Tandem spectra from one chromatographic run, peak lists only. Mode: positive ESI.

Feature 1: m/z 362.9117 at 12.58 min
mass,relative abundance
90.977,19
149.119,16
158.964,100
159.968,21
209.074,16
226.945,40
227.254,15
228.164,18
230.058,74
230.092,20
233.057,18
240.054,18
242.060,22
249.145,18

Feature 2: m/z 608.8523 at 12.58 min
mass,relative abundance
135.005,18
200.950,30
226.948,79
265.962,57
266.963,18
336.924,100
338.930,17
362.928,20
401.933,32
404.914,55
423.209,23
430.917,26
472.907,29
606.371,19

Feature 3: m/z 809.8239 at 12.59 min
mass,relative abundance
150.126,42
226.948,100
226.990,22
265.961,24
336.926,34
362.927,30
378.879,19
401.930,57
404.911,28
430.908,52
469.935,28
497.960,26
511.913,21
537.910,29

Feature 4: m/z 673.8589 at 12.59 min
mass,relative abundance
158.962,12
174.938,21
197.977,19
200.952,42
226.951,100
265.958,37
333.950,20
336.928,59
362.911,26
401.940,13
404.918,15
420.903,13
447.905,15
495.401,11

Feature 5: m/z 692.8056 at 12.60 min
mass,relative abundance
158.965,42
200.951,27
216.923,43
226.951,100
227.958,20
270.985,25
281.940,18
336.924,30
352.899,58
353.130,17
362.922,19
404.911,34
420.879,19
474.944,19

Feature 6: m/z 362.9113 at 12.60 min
mass,relative abundance
90.976,22
148.108,14
158.962,100
159.994,12
226.953,23
230.063,32
231.063,13
232.059,12
240.047,40
240.065,16
241.064,11
242.050,12
244.046,10
289.144,14

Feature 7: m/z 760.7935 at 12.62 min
mass,relative abundance
200.948,24
226.947,100
228.948,18
265.960,19
298.088,18
336.925,29
352.897,31
354.900,38
362.923,76
409.345,21
420.888,23
488.870,25
566.891,19
666.941,19

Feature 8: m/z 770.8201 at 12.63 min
mass,relative abundance
158.963,11
226.951,58
227.954,8
294.937,13
362.928,60
363.929,9
364.924,7
420.886,7
430.916,100
432.922,7
498.902,63
500.897,8
566.886,30
634.870,25

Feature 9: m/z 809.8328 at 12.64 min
mass,relative abundance
150.128,45
151.134,15
200.950,19
226.948,100
267.961,16
294.941,23
336.923,30
362.931,36
401.938,34
420.882,17
469.923,31
470.015,16
502.897,15
625.888,16

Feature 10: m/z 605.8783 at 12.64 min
mass,relative abundance
129.986,38
197.976,18
198.973,15
200.952,100
226.951,30
243.939,14
265.963,38
285.112,15
285.297,17
294.940,24
301.142,18
336.922,21
406.890,15
430.924,18

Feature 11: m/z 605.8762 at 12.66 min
mass,relative abundance
129.990,40
135.004,16
200.952,100
226.953,49
249.179,16
265.962,54
294.939,24
300.963,19
302.986,16
307.193,16
336.919,18
362.925,17
401.234,17
437.184,18

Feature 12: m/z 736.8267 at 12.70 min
mass,relative abundance
158.969,11
176.941,13
200.959,11
226.953,100
227.955,18
294.937,18
362.924,49
430.916,50
498.898,17
566.901,24
634.882,23
702.882,20
734.465,11
734.854,13

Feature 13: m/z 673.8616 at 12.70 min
mass,relative abundance
129.990,22
145.966,20
158.960,29
198.959,21
200.954,87
226.954,100
242.928,25
265.962,91
268.940,24
336.925,41
352.959,20
362.928,25
423.084,20
430.928,18

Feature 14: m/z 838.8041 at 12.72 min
mass,relative abundance
158.965,20
226.954,95
227.957,9
294.940,17
362.929,61
430.918,100
431.921,12
432.920,12
498.902,43
499.906,9
566.897,26
567.891,7
634.875,7
702.879,9

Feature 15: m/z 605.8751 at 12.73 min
mass,relative abundance
129.991,40
158.971,16
184.063,16
197.980,16
200.955,100
226.954,100
235.124,18
265.965,80
336.928,18
362.929,36
420.431,17
537.820,21
566.906,16
603.419,27

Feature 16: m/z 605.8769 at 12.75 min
mass,relative abundance
101.957,16
129.988,21
158.965,22
197.974,15
200.953,100
216.912,18
226.951,40
228.968,16
239.967,16
265.962,33
266.964,21
298.912,17
300.918,16
603.521,23

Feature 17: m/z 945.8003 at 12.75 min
mass,relative abundance
200.953,30
226.952,100
327.044,19
430.920,55
469.924,28
498.901,40
498.943,18
540.902,49
557.871,20
566.893,40
575.457,20
585.545,20
605.893,30
608.876,23

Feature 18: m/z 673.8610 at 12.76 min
mass,relative abundance
158.969,25
197.980,17
200.954,55
226.952,100
227.946,17
254.952,15
265.966,48
333.952,15
336.927,50
362.928,15
401.945,14
503.827,20
559.527,17
667.871,14

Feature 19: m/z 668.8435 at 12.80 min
mass,relative abundance
158.963,18
200.949,10
226.951,100
243.940,9
294.943,18
333.959,9
336.933,12
362.923,20
394.894,9
430.910,37
498.897,34
566.882,16
596.908,10
634.925,9

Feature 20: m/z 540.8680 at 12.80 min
mass,relative abundance
129.992,21
135.006,18
158.966,34
197.983,17
198.995,16
200.951,100
226.953,19
267.087,17
299.086,19
337.932,15
473.217,18
481.404,18
484.268,14
539.317,21

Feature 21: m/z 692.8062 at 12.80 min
mass,relative abundance
134.998,21
144.928,13
158.963,24
191.096,12
216.923,15
226.952,100
265.958,11
284.908,13
337.917,12
401.961,11
404.375,13
420.885,21
430.924,12
472.884,12

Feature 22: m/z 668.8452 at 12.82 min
mass,relative abundance
158.965,43
226.951,100
227.953,26
294.934,28
362.926,51
430.914,59
431.933,14
433.920,21
498.909,21
499.903,22
566.893,29
634.896,23
638.850,16
666.752,13

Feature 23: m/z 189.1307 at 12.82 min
mass,relative abundance
120.077,13
132.071,12
134.097,100
135.100,28
146.097,19
148.113,12
149.121,73
150.120,40
158.097,17
159.093,12
172.107,13
174.118,23
187.117,17

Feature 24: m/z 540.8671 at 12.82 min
mass,relative abundance
106.953,19
129.986,26
135.003,29
158.963,39
174.936,14
177.045,16
185.049,17
197.978,17
200.952,100
226.951,45
237.107,18
265.968,22
310.145,15
384.199,13

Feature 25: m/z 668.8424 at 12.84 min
mass,relative abundance
158.969,27
226.958,100
227.952,8
242.934,8
252.035,9
311.964,13
352.187,8
362.940,26
425.227,11
430.930,50
498.916,15
566.895,11
603.527,9
665.599,9

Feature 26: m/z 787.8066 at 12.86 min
mass,relative abundance
158.974,20
225.817,17
226.974,100
242.954,18
243.967,37
294.976,39
362.966,45
378.956,63
379.957,20
430.962,18
447.943,25
556.914,19
566.976,17
582.918,18

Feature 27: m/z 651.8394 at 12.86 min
mass,relative abundance
107.981,14
158.984,23
226.975,100
243.968,44
264.147,14
265.984,15
313.020,14
352.926,16
362.957,30
407.312,13
408.004,13
420.933,14
469.964,13
649.391,23

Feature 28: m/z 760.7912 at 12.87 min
mass,relative abundance
158.982,28
195.119,16
200.970,15
216.942,26
226.974,100
266.985,15
334.955,15
354.936,31
362.972,27
366.933,15
430.946,16
431.986,15
542.969,15
676.927,15

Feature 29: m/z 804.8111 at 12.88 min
mass,relative abundance
158.992,42
226.991,100
362.984,30
394.967,15
430.984,85
431.998,18
467.988,16
490.989,15
498.992,34
566.983,32
634.996,23
702.996,42
770.993,33
772.003,15

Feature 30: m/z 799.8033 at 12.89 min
mass,relative abundance
158.992,21
184.104,100
217.964,20
226.988,67
266.003,31
294.979,22
352.971,32
362.988,36
363.995,24
430.989,27
566.995,23
703.014,20
744.969,25
796.786,23

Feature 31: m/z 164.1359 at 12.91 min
mass,relative abundance
107.091,14
109.877,10
117.084,8
118.086,7
120.099,34
121.107,16
133.111,7
134.117,100
135.125,92
136.129,12
147.112,8
148.137,23
149.142,25
150.116,8

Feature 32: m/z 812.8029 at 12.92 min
mass,relative abundance
150.149,85
158.988,36
226.986,100
266.001,25
362.982,65
404.978,38
430.979,54
446.947,24
472.974,24
538.007,31
540.965,45
608.964,45
676.961,29
702.993,30

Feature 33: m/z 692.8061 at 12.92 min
mass,relative abundance
158.989,17
200.982,22
218.944,16
226.990,100
284.949,17
287.087,20
300.949,18
317.109,18
336.979,31
354.962,16
362.983,29
430.979,18
502.947,32
690.895,21

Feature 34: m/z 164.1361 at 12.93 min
mass,relative abundance
70.104,6
91.056,8
93.091,6
107.090,7
120.087,25
121.091,8
133.076,6
134.103,68
135.112,100
136.114,12
138.096,6
146.105,9
148.119,28
149.126,25

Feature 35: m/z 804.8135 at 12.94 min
mass,relative abundance
158.973,19
215.756,12
226.962,100
265.983,20
362.942,30
363.943,12
430.932,53
431.932,18
532.929,12
566.903,16
567.928,15
634.885,14
634.918,14
702.897,27

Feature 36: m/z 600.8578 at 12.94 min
mass,relative abundance
158.968,20
200.970,10
226.961,100
228.970,10
243.965,11
294.955,15
336.942,9
362.944,52
366.921,10
430.931,46
431.940,17
434.902,11
498.921,9
598.402,9

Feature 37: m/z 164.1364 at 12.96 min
mass,relative abundance
115.047,8
118.068,10
120.079,17
134.096,91
134.982,9
135.103,100
136.105,14
146.101,10
147.092,8
148.111,38
148.136,12
149.119,20
150.127,10
162.100,9

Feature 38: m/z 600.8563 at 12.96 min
mass,relative abundance
90.979,8
158.961,21
200.954,7
226.949,100
227.960,13
243.939,8
257.932,9
294.934,14
362.925,34
363.945,8
430.909,25
431.899,8
465.226,9
498.908,12

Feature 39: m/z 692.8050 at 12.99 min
mass,relative abundance
158.963,32
226.948,100
294.944,22
311.924,23
336.925,24
352.894,33
404.924,34
420.887,44
422.875,38
430.911,28
488.874,29
490.837,21
608.874,36
692.813,21

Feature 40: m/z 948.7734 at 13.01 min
mass,relative abundance
158.964,18
173.084,16
226.952,100
242.932,19
244.929,18
265.959,30
362.922,20
430.927,18
472.897,31
673.897,21
676.851,33
809.864,25
812.812,24
812.851,29

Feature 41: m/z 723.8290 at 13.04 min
mass,relative abundance
226.950,100
265.953,16
313.029,18
336.923,18
362.923,16
362.965,16
363.933,15
430.916,28
472.900,25
482.072,20
540.891,22
608.896,36
676.859,32
685.437,16

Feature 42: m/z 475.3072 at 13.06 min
mass,relative abundance
135.001,19
158.959,17
200.950,100
201.948,20
226.191,15
227.957,23
252.873,19
269.973,17
305.111,24
305.184,18
361.240,21
434.275,15
468.914,15
473.320,16

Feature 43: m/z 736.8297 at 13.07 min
mass,relative abundance
158.961,10
226.950,100
294.941,15
362.928,37
393.902,11
430.914,46
431.918,13
472.893,13
498.902,17
499.897,12
566.883,29
634.875,18
702.863,13
733.601,10

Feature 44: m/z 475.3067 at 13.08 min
mass,relative abundance
158.965,39
175.958,26
200.951,100
202.970,25
211.172,19
226.946,26
227.216,18
230.059,21
230.930,22
244.948,22
361.085,25
399.245,27
458.224,19
473.273,22

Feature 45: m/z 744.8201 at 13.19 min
mass,relative abundance
158.966,50
200.950,57
226.951,44
242.923,15
336.927,100
362.925,26
404.913,50
407.936,13
430.910,20
442.867,18
472.920,17
498.894,13
566.878,20
582.887,14

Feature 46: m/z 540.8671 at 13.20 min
mass,relative abundance
158.962,11
174.946,5
200.951,100
201.956,5
202.952,5
226.950,21
230.926,5
239.956,5
242.929,10
260.891,6
263.925,5
310.924,5
336.918,7
479.209,5

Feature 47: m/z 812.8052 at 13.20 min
mass,relative abundance
158.969,25
226.951,100
227.957,27
244.923,17
268.940,17
310.915,18
330.028,18
336.927,60
362.932,18
404.909,81
430.911,60
498.894,39
540.897,35
582.868,22

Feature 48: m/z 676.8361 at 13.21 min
mass,relative abundance
158.967,21
198.956,9
200.951,100
226.950,37
239.971,8
268.933,15
336.928,62
356.926,10
362.924,28
378.896,14
378.920,11
403.771,9
446.908,8
472.909,11

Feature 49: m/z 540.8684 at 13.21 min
mass,relative abundance
88.098,10
106.949,17
158.962,36
174.957,13
200.952,100
226.799,12
226.950,30
262.934,8
310.932,16
312.941,11
336.941,10
360.883,9
418.845,9
475.322,9

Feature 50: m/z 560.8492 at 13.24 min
mass,relative abundance
107.968,9
216.934,8
220.935,34
230.256,8
262.924,11
280.894,9
288.922,100
289.918,10
304.910,9
330.919,8
354.918,8
356.912,10
398.999,8
521.274,11

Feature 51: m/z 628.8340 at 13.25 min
mass,relative abundance
220.933,20
226.950,22
246.943,8
288.920,100
289.931,18
289.967,8
294.943,9
318.870,8
356.914,11
418.884,7
424.890,15
447.353,7
522.902,8
537.806,7

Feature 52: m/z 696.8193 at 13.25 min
mass,relative abundance
158.965,17
181.120,11
220.931,14
226.952,22
288.921,100
292.919,12
332.895,12
356.911,18
362.927,13
424.890,12
446.823,11
486.868,14
552.831,12
618.826,11

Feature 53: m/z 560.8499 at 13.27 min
mass,relative abundance
95.087,12
123.939,12
157.100,14
158.962,29
216.893,14
220.935,65
226.950,32
267.992,12
288.919,100
289.922,18
300.944,13
395.488,15
406.864,13
471.811,12

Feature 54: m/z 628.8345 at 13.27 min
mass,relative abundance
158.963,29
197.077,17
201.960,17
220.930,40
226.950,18
278.934,17
288.922,100
292.916,18
356.960,20
424.830,20
484.838,17
496.862,18
511.825,18
533.871,17

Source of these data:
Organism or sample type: Acropora yongei
Acquired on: maXis
Study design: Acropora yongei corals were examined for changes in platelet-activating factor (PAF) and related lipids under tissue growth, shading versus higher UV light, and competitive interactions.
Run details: extract: 70% methanol; material: coral tissue extract; method: C18 UPLC, positive ESI, maXis Q-TOF
Project: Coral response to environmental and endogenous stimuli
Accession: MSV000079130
